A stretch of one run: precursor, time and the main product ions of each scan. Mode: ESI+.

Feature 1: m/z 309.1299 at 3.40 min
93.070 16
107.097 17
111.084 22
117.089 18
134.149 13
151.075 16
155.876 13
156.009 41
156.081 16
165.075 18
175.134 30
189.120 17
205.124 25
208.084 21
237.100 17
245.099 31
245.155 21
246.961 12
249.056 21
249.151 18
251.087 22
253.107 19
257.151 22
257.189 17
263.047 26
272.849 14
276.122 13
281.188 16
283.078 16
291.197 19
293.205 13
296.115 13
302.038 24
307.154 29
307.196 14
309.130 100

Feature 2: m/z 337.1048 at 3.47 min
99.044 9
132.102 13
151.050 10
152.073 13
156.082 7
167.067 7
175.136 6
179.069 5
197.123 5
203.067 11
221.078 5
225.109 10
231.085 9
239.155 7
240.136 9
244.987 7
250.100 7
253.114 7
254.017 5
263.060 6
265.939 4
267.123 6
276.231 9
279.115 5
280.794 4
285.082 7
288.146 12
289.067 11
290.168 4
307.978 8
318.965 10
321.138 9
335.149 8
335.181 22
335.236 7
337.105 100

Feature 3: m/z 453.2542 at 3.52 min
133.088 44
155.070 41
167.069 46
167.100 51
171.093 41
183.102 51
203.055 43
211.102 39
217.105 46
221.111 39
231.124 44
237.110 100
237.148 43
261.120 52
275.110 41
276.343 90
279.121 51
282.113 54
299.161 43
305.178 44
308.079 51
309.178 39
311.089 39
317.174 49
323.178 52
326.042 46
336.148 49
366.133 52
376.215 43
405.651 59
434.098 57
445.221 62
451.232 70
451.259 61
451.312 66
451.395 52

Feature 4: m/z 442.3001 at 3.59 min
103.076 46
143.105 18
173.116 20
173.997 18
188.999 19
217.122 19
221.143 21
227.130 24
231.100 19
233.080 19
233.150 29
234.146 18
235.122 16
235.165 21
250.033 20
252.088 17
259.089 21
273.141 19
283.057 23
295.159 16
303.143 17
317.103 19
325.032 20
341.330 18
351.210 19
363.672 16
374.148 20
382.106 18
389.208 19
405.226 18
417.159 19
424.262 18
425.267 32
426.287 17
430.119 18
442.303 100

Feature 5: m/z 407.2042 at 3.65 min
151.031 14
180.080 24
181.124 17
191.946 19
197.042 14
197.140 15
205.089 15
222.178 17
225.141 18
231.142 15
237.038 14
249.112 15
251.124 37
261.016 20
263.163 13
268.883 14
270.164 15
278.137 19
293.142 27
313.133 13
330.328 22
332.862 14
340.073 19
346.149 14
363.133 15
367.090 23
374.056 14
375.119 16
376.104 15
382.055 16
390.451 29
390.907 18
391.181 27
391.224 17
405.196 25
407.206 100

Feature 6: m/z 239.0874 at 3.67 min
152.058 12
177.065 9
180.091 5
185.010 11
187.093 11
193.126 17
195.068 15
208.987 10
212.017 18
217.075 13
221.034 10
221.997 14
239.091 100

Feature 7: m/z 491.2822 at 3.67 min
135.083 6
141.092 6
165.052 9
169.088 7
185.072 6
199.799 9
203.004 9
203.101 9
229.052 7
249.105 7
259.153 6
261.067 6
263.114 7
269.111 8
277.142 7
285.034 6
302.007 7
316.933 8
317.189 6
319.089 6
327.057 6
332.147 6
333.164 7
367.209 7
371.230 6
393.112 8
405.808 7
420.016 9
447.209 8
449.236 17
465.517 8
471.223 8
489.198 7
489.229 6
489.262 7
491.283 100

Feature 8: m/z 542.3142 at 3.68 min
89.058 45
103.078 42
133.090 36
154.091 40
171.114 51
173.080 36
182.150 49
210.085 38
217.114 38
222.927 34
239.075 38
247.928 36
261.160 37
266.150 37
266.917 49
267.119 40
272.171 38
278.187 36
283.178 34
298.680 38
331.175 40
347.291 44
359.155 37
364.078 34
381.161 36
398.206 41
399.108 34
402.030 42
458.672 48
458.898 42
464.156 59
489.484 34
523.331 36
536.166 47
540.349 66
542.322 100

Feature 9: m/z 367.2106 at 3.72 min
99.044 19
99.085 27
111.040 27
117.093 18
140.055 31
143.000 20
151.109 26
162.867 19
173.157 37
183.097 22
185.029 29
195.065 19
202.083 39
207.062 22
211.073 20
243.110 29
247.070 20
248.069 21
249.145 25
252.021 24
283.058 19
307.144 29
315.163 23
320.831 23
322.206 22
331.194 31
338.189 25
348.097 29
353.127 33
357.113 20
358.111 30
360.674 28
365.133 30
365.202 48
365.240 37
367.212 100

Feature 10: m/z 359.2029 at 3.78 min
95.044 8
111.038 7
121.067 11
122.031 10
126.097 10
141.031 7
156.065 8
175.078 8
177.137 14
184.085 7
187.099 8
188.067 10
195.001 9
207.062 8
221.066 9
222.939 10
244.164 10
246.110 9
246.935 10
252.116 7
254.112 10
257.105 9
258.115 8
258.189 7
263.202 7
266.095 9
267.090 7
273.110 10
281.098 7
283.105 7
314.199 12
325.154 7
331.092 8
339.218 8
357.214 8
359.206 100

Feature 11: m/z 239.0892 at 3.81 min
95.050 25
105.030 24
109.024 10
125.077 25
141.090 32
145.108 10
177.068 22
179.096 17
193.087 11
215.245 8
219.049 16
221.078 21
239.091 100

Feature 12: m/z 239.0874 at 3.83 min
105.036 22
106.038 21
147.904 16
172.992 22
178.076 22
185.102 20
203.064 10
204.070 12
219.098 23
220.108 15
230.099 20
237.142 14
239.089 100

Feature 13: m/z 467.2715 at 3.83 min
95.040 10
95.059 10
139.046 12
160.979 11
171.067 12
175.110 13
177.049 10
191.132 10
211.076 10
227.151 10
230.132 12
237.130 10
246.147 16
248.980 12
267.115 10
269.052 10
279.174 10
281.137 13
295.179 10
305.150 12
310.169 16
317.192 10
335.980 17
344.934 11
345.215 14
353.179 10
379.033 20
387.685 12
396.221 12
415.257 10
433.181 11
449.272 19
450.270 17
465.248 22
465.286 16
467.270 100

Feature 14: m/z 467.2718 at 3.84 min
121.045 10
123.043 10
139.054 11
140.057 10
163.072 9
190.115 12
222.118 9
225.117 9
231.081 9
239.047 9
244.067 12
265.101 12
267.153 11
275.066 11
277.048 9
280.086 13
295.141 10
299.092 9
305.153 9
351.183 9
367.250 10
374.992 13
379.223 11
391.249 13
396.094 14
404.056 14
424.328 10
425.177 9
439.099 9
447.249 9
449.192 10
449.260 11
450.219 9
465.170 12
465.254 33
467.273 100

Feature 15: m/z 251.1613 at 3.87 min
105.070 11
107.087 12
127.112 14
173.134 8
191.105 7
194.131 8
216.936 10
234.953 10
241.093 8
251.161 100

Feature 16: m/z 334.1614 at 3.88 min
85.069 60
95.088 56
137.057 56
139.053 56
149.062 100
150.065 60
164.035 53
164.114 63
167.038 79
175.136 56
183.062 37
183.118 58
211.111 56
211.166 51
222.071 28
245.061 53
249.065 28
249.143 49
254.767 14
263.105 84
267.054 49
273.095 51
275.163 56
281.151 65
295.991 35
307.108 51
314.120 51
316.090 60
317.980 56
319.210 53
332.158 88
332.198 42

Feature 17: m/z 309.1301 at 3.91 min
88.015 11
117.093 23
123.043 16
153.081 15
166.095 19
169.127 17
170.976 17
179.069 18
193.062 17
198.078 18
209.116 11
212.917 19
227.052 11
231.180 30
236.092 17
247.086 17
251.162 36
263.128 23
263.150 16
267.113 12
271.837 11
273.142 10
274.061 5
289.172 13
290.100 20
307.154 16
307.193 24
309.133 100

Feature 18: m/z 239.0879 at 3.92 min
105.034 20
111.080 11
133.063 22
163.076 73
164.076 44
177.113 19
195.101 28
195.134 22
196.950 16
213.889 5
220.058 32
221.143 18
239.087 100

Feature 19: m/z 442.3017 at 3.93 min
87.085 16
103.077 40
111.078 19
133.097 15
147.075 17
147.105 42
165.085 24
173.115 17
182.941 17
184.065 17
193.120 17
195.048 18
216.067 22
225.099 17
227.061 21
231.057 18
233.084 18
236.168 15
243.026 17
247.023 36
251.127 22
269.078 18
277.181 19
291.084 16
315.064 21
367.216 24
382.289 17
390.222 17
394.332 27
402.285 20
422.177 22
423.803 25
440.143 29
440.245 22
440.751 20
442.300 100

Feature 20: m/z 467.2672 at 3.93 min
95.075 19
120.081 22
137.057 41
139.048 36
139.119 25
151.111 18
167.105 19
171.106 27
175.149 18
177.124 22
209.047 19
219.104 23
221.119 21
223.123 20
238.186 20
247.154 23
251.134 25
251.160 27
257.115 19
276.890 23
277.155 24
280.173 19
292.152 24
309.148 37
323.128 19
351.161 20
357.169 22
364.139 20
365.196 20
388.843 24
394.087 25
400.115 19
407.856 27
450.185 27
465.250 27
467.267 100

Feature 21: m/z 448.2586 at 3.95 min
85.067 100
121.041 98
123.092 71
133.099 63
143.103 66
165.124 68
234.085 61
237.041 59
239.084 85
248.141 54
251.127 61
251.162 68
252.072 66
255.135 61
257.140 59
259.175 56
261.114 56
262.120 54
264.036 59
269.157 61
273.189 80
277.155 78
292.196 59
306.139 54
318.115 59
334.114 61
336.963 66
340.698 76
349.246 54
351.187 73
353.996 59
405.058 63
415.241 66
429.162 66
432.228 56
448.255 63

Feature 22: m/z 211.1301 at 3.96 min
93.035 8
93.070 7
109.095 7
141.090 7
149.058 13
155.111 7
172.085 7
191.102 5
192.109 6
199.082 9
201.097 6
202.007 5
211.129 100

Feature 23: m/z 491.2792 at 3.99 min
99.044 7
137.097 6
143.107 6
178.061 6
181.095 7
190.085 9
193.092 7
219.080 8
229.124 7
241.143 7
245.114 8
249.109 6
251.143 7
255.234 7
259.230 7
266.124 7
267.122 7
274.133 9
274.958 7
314.064 9
333.201 8
356.797 7
382.686 7
388.164 7
407.173 7
408.158 8
414.990 8
432.245 6
433.169 6
439.275 8
473.183 8
487.253 7
487.327 7
489.247 9
489.352 10
491.283 100

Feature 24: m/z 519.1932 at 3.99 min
140.070 7
162.044 5
167.103 7
191.072 5
210.082 6
218.987 5
243.219 5
245.158 6
252.031 6
257.195 6
265.147 6
267.109 5
279.161 6
299.079 5
319.933 5
325.082 8
331.143 6
331.172 6
335.090 5
337.122 7
347.161 6
349.026 6
359.208 6
373.109 6
399.136 8
441.318 6
451.500 6
460.131 5
469.008 7
484.983 5
498.989 5
507.496 6
509.993 6
512.744 6
516.265 7
519.196 100

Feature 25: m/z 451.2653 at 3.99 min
139.051 28
141.073 14
156.077 20
165.093 14
168.080 22
171.102 17
205.115 17
211.145 17
214.148 19
233.078 18
239.084 14
244.083 24
245.148 18
247.164 20
251.159 20
286.158 18
293.168 15
299.076 15
335.181 29
336.148 23
336.187 23
360.965 30
363.216 14
373.121 14
375.216 14
376.212 16
405.102 16
410.418 20
431.248 16
432.224 16
433.262 25
449.210 14
449.253 33
449.291 16
449.436 14
451.268 100

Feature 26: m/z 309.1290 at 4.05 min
99.044 14
107.085 10
127.110 7
137.134 15
149.091 7
169.088 12
169.119 11
173.071 11
189.128 5
224.148 14
227.184 8
227.283 5
235.168 12
253.164 12
256.187 13
262.253 8
263.095 8
265.082 10
274.173 10
275.199 9
279.065 15
281.128 10
291.159 6
291.188 14
293.018 5
305.050 8
306.059 15
306.718 6
307.147 7
307.186 15
309.131 100

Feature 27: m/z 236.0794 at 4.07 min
81.970 6
107.087 8
108.028 10
111.040 7
111.076 6
113.060 5
122.990 5
124.046 8
126.048 8
131.015 6
135.029 7
137.035 9
150.063 7
155.067 16
156.076 7
163.026 16
168.002 5
171.067 6
173.123 9
181.038 5
181.060 7
186.016 6
193.042 10
201.148 6
203.024 4
211.064 10
211.922 6
214.087 5
219.093 5
223.046 4
223.120 6
225.022 5
229.040 6
229.061 8
231.054 7
236.081 100

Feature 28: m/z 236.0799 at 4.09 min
99.046 5
111.044 4
111.082 5
129.057 5
143.005 4
145.015 10
146.045 4
148.069 7
148.168 4
150.060 5
155.036 4
155.068 22
156.073 8
157.021 4
157.076 7
159.033 4
159.082 7
163.026 12
172.052 6
181.041 8
181.048 5
181.059 15
185.018 5
185.044 6
192.050 5
192.095 5
199.999 5
203.025 6
203.055 5
208.111 4
215.023 6
215.084 6
221.026 5
226.086 4
231.051 5
236.080 100

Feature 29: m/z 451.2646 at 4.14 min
107.050 13
183.102 12
209.113 12
219.054 13
230.165 13
233.076 16
235.122 14
238.140 12
247.070 15
249.090 12
251.124 17
279.098 12
291.152 15
306.059 13
309.167 17
310.177 22
333.157 13
337.121 12
344.964 12
350.210 12
368.041 14
372.824 17
374.194 12
376.223 12
406.077 14
407.161 14
413.178 15
431.835 13
432.187 15
433.256 12
449.216 18
449.225 16
449.244 14
449.262 15
449.269 19
451.267 100

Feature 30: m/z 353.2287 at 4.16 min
99.077 11
111.046 16
113.062 11
137.099 8
139.051 10
149.101 15
177.049 9
188.917 8
189.166 8
195.034 9
195.911 9
214.110 10
214.148 7
219.110 8
231.012 11
237.179 12
239.130 15
243.147 8
247.029 9
249.058 11
251.083 6
255.861 9
257.057 7
275.090 12
291.159 8
296.135 9
309.174 11
331.168 8
331.219 11
336.224 15
351.189 12
351.216 36
353.232 100

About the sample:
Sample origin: Homo sapiens
Acquired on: maXis
Time: Week 5
Method: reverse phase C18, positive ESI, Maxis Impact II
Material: skin swab, armpit
Clinical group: healthy
Study: Lululemon clothes study
MassIVE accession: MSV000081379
